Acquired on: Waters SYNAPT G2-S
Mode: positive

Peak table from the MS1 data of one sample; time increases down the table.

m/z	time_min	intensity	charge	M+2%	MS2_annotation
403.157	2.10	3.4e3	-	-
210.112	2.10	3.2e3	-	-
194.081	2.10	3.2e3	-	-
227.126	2.10	3.2e3	-	-
237.074	2.10	3.0e3	-	-
567.128	2.10	3.0e3	-	-
371.094	2.10	2.9e3	-	-
423.089	2.10	2.7e3	-	-
207.065	2.10	2.7e3	-	-
164.071	2.10	2.6e3	-	-
317.120	2.16	4.4e4	-	-
166.086	2.16	1.2e4	-	-
153.055	2.16	9.1e3	-	-
180.064	2.16	7.0e3	-	-
327.141	2.16	4.6e3	-	-
125.060	2.16	4.1e3	-	-
195.064	2.16	3.9e3	-	-
193.049	2.16	3.8e3	-	-
425.141	2.16	3.6e3	1	-
409.110	2.16	3.6e3	-	-
208.097	2.16	3.4e3	-	-
357.114	2.16	3.1e3	-	-
151.075	2.16	2.7e3	-	-
278.102	2.16	2.6e3	-	-
177.055	2.24	4.5e4	1	-
393.078	2.24	3.5e4	-	-
197.128	2.24	2.5e4	-	-
192.066	2.24	1.4e4	-	-
179.070	2.24	1.1e4	-	-
199.022	2.24	9.6e3	-	-
149.060	2.24	7.1e3	-	-
137.060	2.24	6.3e3	-	-
145.028	2.24	6.2e3	-	-
355.100	2.24	3.5e3	-	-
423.125	2.24	3.4e3	-	-
257.099	2.24	3.0e3	-	-
254.101	2.24	2.9e3	-	-
330.191	2.30	1.3e5	-	-
395.094	2.30	4.9e4	1	-
219.063	2.30	1.7e4	-	-
263.102	2.30	1.4e4	-	-
229.104	2.30	1.4e4	-	-
342.190	2.30	1.2e4	-	-
134.060	2.30	7.5e3	-	-
266.139	2.30	6.0e3	-	-
276.126	2.30	6.0e3	-	-
259.100	2.30	5.4e3	-	-
231.063	2.30	4.1e3	-	-
181.085	2.30	3.9e3	-	-
379.098	2.30	3.3e3	-	-
225.074	2.30	3.3e3	-	-
163.076	2.30	3.0e3	-	-
209.080	2.30	2.9e3	-	-
249.074	2.30	2.8e3	-	-
223.132	2.30	2.7e3	-	-
167.071	2.30	2.7e3	-	-
287.100	2.36	1.4e6	-	-	C13H16N2O4 [M+Na]+
130.050	2.36	1.4e6	-	-
265.117	2.36	8.7e5	1	1
248.092	2.36	2.5e5	-	-
136.076	2.36	1.9e5	-	-
129.066	2.36	1.7e5	-	-
147.077	2.36	9.6e4	-	-
219.113	2.36	4.6e4	-	-
220.097	2.36	3.2e4	-	-
300.180	2.36	6.1e3	-	-
421.109	2.36	2.6e3	-	-
437.140	2.44	1.5e5	-	-
118.065	2.44	6.7e4	-	-
203.106	2.44	3.9e4	-	-
243.134	2.44	2.6e4	-	-
157.101	2.44	2.1e4	-	-
283.115	2.44	1.7e4	-	-
123.044	2.44	8.6e3	-	-
262.110	2.44	8.2e3	-	-
175.112	2.44	8.0e3	-	-
397.109	2.44	4.8e3	-	-
353.084	2.44	4.3e3	-	-
199.096	2.44	3.7e3	-	-
117.070	2.44	3.0e3	-	-
147.044	2.50	1.1e4	-	-
391.099	2.50	8.9e3	1	-
395.131	2.50	5.6e3	-	-
326.196	2.50	4.7e3	-	-
425.177	2.50	4.1e3	-	-
223.058	2.50	3.9e3	-	-
274.069	2.50	3.9e3	-	-
339.104	2.50	3.2e3	-	-
302.196	2.58	3.2e4	1	-
204.064	2.58	5.9e3	-	-
269.136	2.58	3.9e3	-	-
107.049	2.58	2.7e3	-	-
225.110	2.64	2.9e4	-	-
381.116	2.64	1.8e4	1	-
146.060	2.64	1.2e4	-	-
239.089	2.64	1.0e4	-	-
205.086	2.64	5.3e3	-	-
196.095	2.64	4.6e3	-	-
263.089	2.64	3.9e3	-	-
371.166	2.64	3.3e3	-	-
249.110	2.64	2.6e3	-	-
149.096	2.64	2.5e3	-	-
369.152	2.72	1.2e5	-	-
211.144	2.72	3.6e4	-	-
451.120	2.72	1.6e4	-	-
130.050	2.72	1.0e4	-	-
411.127	2.72	6.2e3	-	-
193.121	2.72	4.6e3	-	-
135.117	2.72	3.9e3	-	-
107.085	2.72	3.0e3	-	-
471.219	2.72	2.9e3	-	-
242.081	2.72	2.8e3	-	-
172.976	2.72	2.6e3	-	-
374.084	2.78	2.9e4	1	-
288.084	2.78	1.8e4	-	-
207.100	2.78	4.4e3	-	-
387.126	2.78	3.9e3	-	-
423.161	2.78	3.8e3	-	-
275.090	2.78	3.1e3	-	-
119.086	2.78	3.1e3	-	-
237.074	2.84	7.0e4	-	-
451.192	2.84	1.2e4	-	-
383.130	2.84	1.0e4	-	-
328.212	2.84	9.2e3	1	-
330.227	2.84	7.4e3	-	-
177.127	2.84	5.3e3	-	-
429.211	2.84	4.4e3	-	-
159.117	2.84	3.7e3	-	-
285.184	2.92	2.3e4	-	-	C19H25O2+
367.136	2.92	6.0e3	1	-
193.086	2.92	3.2e3	-	-
151.075	2.92	3.1e3	-	-
483.146	2.97	6.5e3	-	-
425.177	2.97	5.3e3	-	-
501.099	2.97	4.2e3	-	-
279.131	3.05	1.7e5	-	-
257.150	3.05	1.3e5	-	-
344.207	3.05	1.7e4	1	-
130.050	3.05	1.5e4	-	-
427.193	3.05	6.9e3	-	-
147.078	3.05	6.8e3	-	-
230.078	3.05	5.9e3	-	-
407.093	3.05	5.0e3	-	-
126.022	3.05	4.9e3	-	-
137.060	3.05	3.4e3	-	-
471.219	3.05	3.3e3	-	-
281.136	3.05	3.2e3	-	-
207.065	3.05	2.9e3	-	-
221.079	3.05	2.8e3	-	-
239.089	3.11	2.0e4	-	-
399.125	3.11	3.7e3	-	-
381.114	3.19	3.3e3	-	-
304.155	3.19	3.0e3	-	-
261.110	3.25	6.8e4	-	-
203.107	3.25	3.0e4	-	-
157.101	3.25	2.2e4	-	-	C12H13+
191.070	3.25	1.4e4	-	-	C11H11O3+
175.112	3.25	9.1e3	-	-
217.159	3.25	3.8e3	-	-
142.077	3.25	3.7e3	-	-
129.069	3.25	3.7e3	-	-
141.070	3.25	2.6e3	-	-
291.131	3.31	5.1e3	-	-
286.108	3.31	2.9e3	-	-
393.115	3.31	2.8e3	-	-
463.156	3.31	2.8e3	1	-
272.185	3.39	2.4e4	-	-
330.227	3.39	1.2e4	-	-
188.071	3.39	6.2e3	-	-
130.065	3.39	5.0e3	-	-
118.065	3.39	3.8e3	-	-
284.185	3.44	4.0e4	1	-
345.152	3.44	1.0e4	-	-
387.160	3.44	4.0e3	-	-
427.157	3.44	4.0e3	1	-
403.135	3.52	1.1e4	1	-
385.146	3.52	9.3e3	1	-
346.222	3.58	2.8e4	-	-
411.198	3.58	1.1e4	-	-
221.079	3.58	4.6e3	-	-
235.168	3.58	2.9e3	-	-
429.185	3.58	2.5e3	-	-
462.232	3.66	7.6e3	1	-
225.110	3.66	5.8e3	-	-
267.121	3.72	2.9e3	-	-
437.115	3.78	1.4e4	1	24
115.054	3.78	8.8e3	-	-
407.167	3.78	5.3e3	-	-
421.146	3.86	1.1e6	1	-	C19H26NaO9+
363.144	3.86	5.4e5	1	3	C19H23O7+
159.117	3.86	3.2e5	1	-	C12H15+
381.154	3.86	7.8e4	1	-
819.303	3.86	6.8e4	-	-
345.133	3.86	3.7e4	-	-
299.128	3.86	2.4e4	1	-
327.122	3.86	2.1e4	-	-
117.070	3.86	2.1e4	1	-
271.133	3.86	1.7e4	-	-
403.135	3.86	1.6e4	1	-
210.054	3.86	1.6e4	2	-
